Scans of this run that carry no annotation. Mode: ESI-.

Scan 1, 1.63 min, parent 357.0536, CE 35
68.9952 392
112.9849 999
311.1346 51

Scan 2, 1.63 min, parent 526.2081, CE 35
87.8731 38
112.9850 999
124.0401 35
125.1632 45
240.1338 84
244.1243 35
270.7116 36
337.1709 37
348.6899 45
374.2998 38
412.1831 59
438.0633 40
460.2184 176
480.2209 131
480.2574 105
490.2292 250
490.4526 39
526.2071 80

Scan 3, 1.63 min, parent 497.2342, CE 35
73.0014 47
89.9911 51
92.0480 54
112.9850 999
120.9005 55
184.0308 50
187.1110 53
229.1301 59
241.1290 53
290.0829 46
297.1557 71
451.2296 451
497.2358 87

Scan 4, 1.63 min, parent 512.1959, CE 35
96.9171 35
112.9850 999
113.9883 50
117.0188 33
120.8579 38
224.9569 43
307.1447 41
382.7061 45
466.2420 259

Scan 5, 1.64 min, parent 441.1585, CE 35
68.9952 304
112.9850 999
153.0657 27
395.2032 85

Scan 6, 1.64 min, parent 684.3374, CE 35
112.9848 999
153.0658 79
261.0439 51
268.9817 54
383.9443 54
480.7422 65
542.6220 53
638.3263 116

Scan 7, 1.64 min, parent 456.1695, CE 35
68.9953 277
75.9451 28
82.0703 28
112.9850 999
392.1924 35
410.2029 218
443.8692 31

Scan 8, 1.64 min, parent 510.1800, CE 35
72.9643 27
112.9850 999
149.8990 32
253.2897 32
396.1866 73
464.2253 61
498.0495 33

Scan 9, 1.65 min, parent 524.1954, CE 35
112.9850 999
245.8633 39
254.7284 35
273.0782 33
410.1674 49
478.2397 127

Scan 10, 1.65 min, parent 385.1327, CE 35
68.9952 306
100.0779 34
109.9504 30
112.9849 999
149.0966 27
153.8928 27
158.8990 29
339.1657 160

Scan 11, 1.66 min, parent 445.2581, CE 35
68.9952 355
112.9850 999
380.9751 130
399.2018 21
399.2353 33

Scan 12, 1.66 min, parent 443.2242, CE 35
68.9952 305
112.9850 999
277.0489 21
397.1880 36
397.2201 154

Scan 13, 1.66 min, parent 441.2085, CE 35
68.9952 303
112.9850 999
153.0661 22
395.2040 78

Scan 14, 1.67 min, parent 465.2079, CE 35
68.9953 220
98.0940 107
112.9850 999
133.0500 566
184.1076 116
188.1084 119
224.1033 176
240.1344 143
253.3025 117
269.1605 183
282.8195 123
282.8373 124
419.2030 210
438.1460 115
465.2089 287

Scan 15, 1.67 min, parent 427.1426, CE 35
68.9952 374
99.9117 43
112.9850 999
129.1290 46
149.9622 41
171.9183 47
325.1507 55
342.9772 81
381.1908 141
381.2159 87
389.2153 50

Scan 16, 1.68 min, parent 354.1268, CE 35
68.9952 397
96.9594 22
112.9850 999
249.9822 29

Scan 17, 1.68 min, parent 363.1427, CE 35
61.9880 57
112.9849 27
118.9921 345
168.9886 886
297.1552 56
309.1554 21
318.9782 999
327.1654 71

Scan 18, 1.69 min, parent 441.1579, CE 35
66.8845 44
68.9952 321
112.9850 999
137.9415 43
183.1473 42
232.9396 42
269.0266 37
277.2340 37
348.9350 36
377.1940 47
395.2034 224

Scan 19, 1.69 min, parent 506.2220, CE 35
81.9994 248
112.9849 600
121.0289 967
153.0658 325
165.0135 267
234.1766 289
277.1431 999
278.1475 744
290.0485 273
291.7594 248
305.6953 236
318.9788 695
392.9753 670
441.2437 351
441.7281 270
443.2820 305
461.2135 802
461.2517 911

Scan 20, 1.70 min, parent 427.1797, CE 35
68.9953 262
112.9849 999
121.0290 86
153.0663 166
169.0868 104
277.1430 181
342.9789 131
353.2180 204
381.1897 117
381.2128 500
381.2358 92

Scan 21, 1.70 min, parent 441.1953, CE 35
68.9953 294
112.9849 999
150.9354 57
240.1338 79
277.1429 70
311.0181 59
313.1647 62
368.1920 66
389.0936 60
395.2035 381

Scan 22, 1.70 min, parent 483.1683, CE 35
70.9703 154
112.9850 679
120.9227 159
242.1749 198
277.1433 277
278.1466 260
283.1411 156
311.0331 147
311.2209 186
324.2411 168
342.2165 145
430.8668 145
437.2146 926
437.2519 999

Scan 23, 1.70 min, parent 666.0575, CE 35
84.8641 69
93.9438 66
121.0286 79
184.0392 276
185.0428 123
221.0592 185
249.0537 129
255.1431 76
358.9987 193
360.0007 174
368.9742 79
425.1382 71
453.0216 87
482.0033 90
487.0331 140
516.0466 325
544.0422 177
621.0665 999
621.3358 357
637.0630 405
653.0562 218

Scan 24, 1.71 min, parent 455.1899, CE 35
110.9176 94
112.9849 725
159.8324 100
177.2087 103
179.9670 102
239.1495 111
277.1429 105
409.2194 999

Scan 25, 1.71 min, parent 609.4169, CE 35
120.0211 24
121.0288 503
265.1457 22
277.1432 999
297.1338 23
297.1533 24
331.1418 22
563.2938 55

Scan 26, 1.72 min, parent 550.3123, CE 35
96.9596 93
107.0477 91
112.9852 129
121.0289 512
169.0611 139
212.1030 102
221.1542 110
222.1231 139
228.1341 119
236.1043 106
240.0625 124
240.1339 168
265.1468 625
271.1377 99
272.1596 89
277.1432 999
278.1468 307
293.1744 222
309.2061 169
349.9828 86
474.2339 349
504.2505 238

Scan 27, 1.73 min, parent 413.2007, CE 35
112.9852 53
118.9920 90
121.0290 43
168.9886 999
196.9837 32
218.9852 264
277.1431 89
345.1299 47
367.1595 24
367.1972 87
367.2348 41
368.9747 822

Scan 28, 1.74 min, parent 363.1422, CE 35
61.9878 319
66.0819 66
96.9595 91
116.9745 70
118.9918 344
141.1284 97
150.0733 77
168.9885 999
171.9989 70
176.7946 79
257.1333 76
285.9114 73
291.1592 120
295.1367 129
297.1545 95
312.3318 87
317.1313 100
318.9783 839
327.2007 113

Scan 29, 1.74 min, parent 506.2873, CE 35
96.9595 66
121.0288 91
265.1466 999
277.1432 229
460.2554 47

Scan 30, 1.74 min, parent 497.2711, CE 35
96.9596 87
112.9851 146
173.9117 69
196.0659 70
198.1241 93
201.9975 72
265.1467 403
277.1440 153
295.1771 95
297.1514 220
311.1685 206
311.2226 135
343.1082 82
417.2077 98
451.2305 518
451.2665 999
451.3275 714
497.2733 156

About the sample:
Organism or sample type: Homo sapiens
Acquired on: Obitrap ID-X Tribrid
Method: HILIC, negative ESI, metabolomics
Clinical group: deceased body donor
Material: tibial bone
Time: 2-10 days (fresh, pre-placement)
Decomposition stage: Fresh
Study: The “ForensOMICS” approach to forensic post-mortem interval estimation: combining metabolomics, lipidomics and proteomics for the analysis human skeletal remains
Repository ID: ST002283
